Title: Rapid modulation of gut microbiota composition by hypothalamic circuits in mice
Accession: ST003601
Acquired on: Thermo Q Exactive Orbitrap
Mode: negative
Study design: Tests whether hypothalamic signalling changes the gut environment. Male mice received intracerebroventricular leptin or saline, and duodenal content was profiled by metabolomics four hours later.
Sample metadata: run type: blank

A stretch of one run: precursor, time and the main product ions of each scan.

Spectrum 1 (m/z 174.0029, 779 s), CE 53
ions <- data.frame(mz = c(51.107, 51.292, 54.598, 54.600, 61.988, 65.005, 77.553, 102.533, 111.722, 117.034, 129.245),
  intensity = c(5, 5, 6, 5, 100, 6, 7, 7, 7, 6, 7))

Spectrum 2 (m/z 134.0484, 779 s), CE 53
ions <- data.frame(mz = c(53.991, 78.018, 92.026, 94.977, 107.038, 134.049),
  intensity = c(18, 20, 28, 21, 46, 100))

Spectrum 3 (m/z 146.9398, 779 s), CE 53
ions <- data.frame(mz = c(61.988),
  intensity = c(100))

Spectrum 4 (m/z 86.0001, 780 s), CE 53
ions <- data.frame(mz = c(53.166, 56.380, 64.362, 71.076),
  intensity = c(95, 100, 99, 96))

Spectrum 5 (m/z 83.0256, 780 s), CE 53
ions <- data.frame(mz = c(53.673, 62.955, 67.017, 79.776, 83.026),
  intensity = c(36, 42, 36, 42, 100))

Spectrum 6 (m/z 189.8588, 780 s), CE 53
ions <- data.frame(mz = c(61.988, 91.989, 91.994, 116.902, 131.926, 143.866),
  intensity = c(100, 29, 21, 23, 24, 22))

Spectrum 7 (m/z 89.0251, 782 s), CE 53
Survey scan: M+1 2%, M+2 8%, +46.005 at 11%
ions <- data.frame(mz = c(62.165, 67.760, 71.014, 75.777, 89.025),
  intensity = c(3, 3, 5, 3, 100))

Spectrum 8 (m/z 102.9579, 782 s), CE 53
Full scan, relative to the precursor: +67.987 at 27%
ions <- data.frame(mz = c(52.975, 57.508, 61.039, 73.797, 75.016),
  intensity = c(96, 87, 89, 83, 100))

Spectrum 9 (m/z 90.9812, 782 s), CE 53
ions <- data.frame(mz = c(79.473, 84.168, 85.453),
  intensity = c(98, 100, 83))

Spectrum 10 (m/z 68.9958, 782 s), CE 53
ions <- data.frame(mz = c(56.946),
  intensity = c(100))

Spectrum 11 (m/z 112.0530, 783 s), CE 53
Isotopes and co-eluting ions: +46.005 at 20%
ions <- data.frame(mz = c(50.041, 70.665, 86.695, 87.662, 112.053),
  intensity = c(18, 23, 22, 22, 100))

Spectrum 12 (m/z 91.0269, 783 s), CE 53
ions <- data.frame(mz = c(60.699, 65.644, 70.875, 79.556),
  intensity = c(100, 85, 98, 96))

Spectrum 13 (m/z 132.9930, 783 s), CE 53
ions <- data.frame(mz = c(51.113, 58.245, 68.996, 83.339, 91.990, 94.532),
  intensity = c(12, 13, 100, 16, 49, 18))

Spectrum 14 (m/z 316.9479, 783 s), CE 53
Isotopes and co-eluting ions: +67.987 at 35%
ions <- data.frame(mz = c(52.250, 60.245, 60.398, 91.989, 91.994, 150.758, 203.484, 206.980),
  intensity = c(46, 52, 51, 82, 100, 59, 61, 58))

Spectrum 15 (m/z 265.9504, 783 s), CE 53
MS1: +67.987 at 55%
ions <- data.frame(mz = c(61.988, 91.991, 116.011, 123.091, 140.127, 144.856),
  intensity = c(100, 37, 16, 18, 17, 14))

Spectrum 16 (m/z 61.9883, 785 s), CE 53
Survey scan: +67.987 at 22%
ions <- data.frame(mz = c(61.988),
  intensity = c(100))

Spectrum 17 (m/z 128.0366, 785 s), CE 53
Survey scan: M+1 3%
ions <- data.frame(mz = c(83.869, 128.037),
  intensity = c(9, 100))

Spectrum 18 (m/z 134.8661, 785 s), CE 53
ions <- data.frame(mz = c(65.015, 91.991, 92.026, 97.054, 125.988, 134.867),
  intensity = c(30, 18, 72, 13, 14, 100))

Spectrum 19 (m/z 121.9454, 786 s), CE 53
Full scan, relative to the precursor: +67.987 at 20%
ions <- data.frame(mz = c(59.032, 61.988, 94.031, 97.030),
  intensity = c(12, 100, 19, 17))

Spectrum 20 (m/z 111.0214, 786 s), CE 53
ions <- data.frame(mz = c(74.551, 77.208, 78.772, 111.021),
  intensity = c(40, 41, 38, 100))

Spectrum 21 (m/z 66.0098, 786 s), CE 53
ions <- data.frame(mz = c(54.425, 54.769, 62.590, 66.010),
  intensity = c(5, 4, 5, 100))

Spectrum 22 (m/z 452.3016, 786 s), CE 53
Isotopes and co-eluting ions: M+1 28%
ions <- data.frame(mz = c(89.056, 91.992, 258.048, 360.984),
  intensity = c(32, 100, 38, 37))

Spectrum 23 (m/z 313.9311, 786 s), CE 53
ions <- data.frame(mz = c(50.183, 54.520, 61.688, 61.988, 91.990),
  intensity = c(14, 13, 15, 100, 36))

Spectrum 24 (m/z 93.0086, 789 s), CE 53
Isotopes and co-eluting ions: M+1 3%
ions <- data.frame(mz = c(74.022, 82.204, 85.366, 93.010),
  intensity = c(86, 90, 79, 100))

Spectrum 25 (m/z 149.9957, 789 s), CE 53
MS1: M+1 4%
ions <- data.frame(mz = c(81.873, 89.954, 91.991, 149.995),
  intensity = c(39, 43, 100, 70))

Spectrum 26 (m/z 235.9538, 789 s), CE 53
ions <- data.frame(mz = c(61.988),
  intensity = c(100))

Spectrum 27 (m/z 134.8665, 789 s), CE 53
ions <- data.frame(mz = c(65.015, 92.026, 134.867),
  intensity = c(20, 46, 100))

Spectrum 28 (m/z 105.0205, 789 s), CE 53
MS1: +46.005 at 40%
ions <- data.frame(mz = c(50.306, 51.732, 52.923, 55.522, 59.014, 64.417, 64.602, 89.478, 90.689, 101.860),
  intensity = c(13, 15, 13, 14, 100, 17, 14, 18, 18, 16))

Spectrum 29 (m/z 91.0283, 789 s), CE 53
ions <- data.frame(mz = c(73.106, 86.709),
  intensity = c(100, 96))

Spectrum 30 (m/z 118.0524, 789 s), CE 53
ions <- data.frame(mz = c(51.420, 63.629, 72.009, 74.025, 74.461, 78.753, 85.295, 85.465),
  intensity = c(43, 56, 76, 100, 47, 47, 59, 48))
